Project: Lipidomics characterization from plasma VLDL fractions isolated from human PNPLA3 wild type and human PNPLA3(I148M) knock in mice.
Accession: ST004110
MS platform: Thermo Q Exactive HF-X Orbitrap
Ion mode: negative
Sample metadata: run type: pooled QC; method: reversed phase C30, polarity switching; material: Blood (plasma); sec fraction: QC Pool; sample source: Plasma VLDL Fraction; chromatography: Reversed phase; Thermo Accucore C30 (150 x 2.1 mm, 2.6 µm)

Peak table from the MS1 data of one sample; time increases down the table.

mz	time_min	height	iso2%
519.9191	7.05	8.5e4	-
359.1083	7.07	1.1e5	-
262.9897	7.07	9.1e4	-
587.9070	7.07	8.6e4	-
744.5996	7.10	1.1e5	-
1965.9313	7.10	8.5e4	-
530.9350	7.11	8.7e4	-
815.6055	7.13	1.2e5	-
748.6212	7.14	1.1e5	-
702.8049	7.14	8.4e4	-
715.6140	7.16	9.7e4	-
520.9126	7.17	3.1e5	-
762.6029	7.17	2.2e5	-
582.9097	7.17	2.0e5	-
256.9555	7.17	9.1e4	-
727.6498	7.19	1.9e5	-
466.9450	7.19	1.3e5	-
585.9097	7.19	9.3e4	-
248.9324	7.20	1.4e5	-
249.9638	7.20	1.3e5	-
522.9106	7.20	1.2e5	-
245.9890	7.20	1.1e5	-
756.9458	7.20	9.1e4	-
458.8949	7.21	1.5e5	-
533.2925	7.21	1.2e5	-
494.8532	7.21	9.8e4	-
626.8560	7.21	9.2e4	-
550.8806	7.23	2.9e5	-
492.8563	7.23	1.4e5	-
249.1166	7.24	1.2e5	-
228.0702	7.24	1.0e5	-
371.8764	7.24	9.8e4	-
572.8219	7.24	9.5e4	-
602.9166	7.24	9.4e4	-
221.9995	7.24	8.7e4	-
571.8939	7.24	8.6e4	-
794.6335	7.26	1.1e5	-
692.7814	7.26	1.0e5	-
518.9161	7.27	3.3e5	-
357.0630	7.27	2.8e5	-
743.5961	7.27	2.3e5	-
616.8707	7.27	1.8e5	-
224.8935	7.27	1.2e5	-
460.8922	7.27	9.9e4	-
456.8983	7.29	1.6e5	-
590.8330	7.29	1.0e5	-
619.8708	7.29	9.8e4	-
480.9604	7.29	8.8e4	-
401.0884	7.30	1.2e5	-
224.8896	7.32	1.5e5	-
331.9731	7.32	9.6e4	-
210.8839	7.33	2.9e5	-
212.8819	7.33	2.0e5	-
225.8971	7.33	1.2e5	-
1366.9780	7.35	1.1e5	-
650.8318	7.35	9.1e4	-
249.0101	7.36	1.8e5	-
736.5864	7.36	1.7e5	-
770.9611	7.39	1.0e5	-
249.1211	7.41	1.0e5	-
212.9650	7.42	8.7e4	-
793.6305	7.44	2.4e5	-
248.7311	7.48	3.4e5	-
249.0233	7.48	1.4e5	-
249.2198	7.53	2.0e5	-
249.9639	7.53	9.3e4	-
514.8940	7.56	1.1e5	-
490.8589	7.57	1.2e5	-
384.9485	7.57	8.8e4	-
248.9495	7.59	3.2e5	-
396.8916	7.60	1.0e5	-
735.5832	7.61	3.0e5	-
249.9633	7.61	1.1e5	-
353.9548	7.61	8.5e4	-
815.6052	7.63	1.1e5	-
359.1083	7.63	1.0e5	-
479.3207	7.67	2.3e5	-
249.4390	7.67	1.0e5	-
1965.9305	7.69	9.4e4	-
494.8531	7.69	8.8e4	-
212.9649	7.73	8.9e4	-
250.9806	7.78	1.0e5	-
249.9639	7.79	1.2e5	-
763.6055	7.79	9.9e4	-
376.0680	7.82	8.5e4	-
1533.9558	7.83	1.0e5	-
203.0600	7.83	8.9e4	-
452.9233	7.88	9.2e4	-
688.9582	7.88	8.6e4	-
250.1599	7.91	1.3e5	-
247.7954	7.92	1.2e5	-
522.9106	7.92	8.7e4	-
224.8898	7.97	2.0e5	-
301.5246	7.97	1.0e5	-
378.9323	8.00	8.8e4	-
347.8760	8.01	1.0e5	-
424.8890	8.02	3.0e5	-
242.1766	8.02	1.2e5	-
249.1168	8.02	1.1e5	-
259.9360	8.02	9.2e4	-
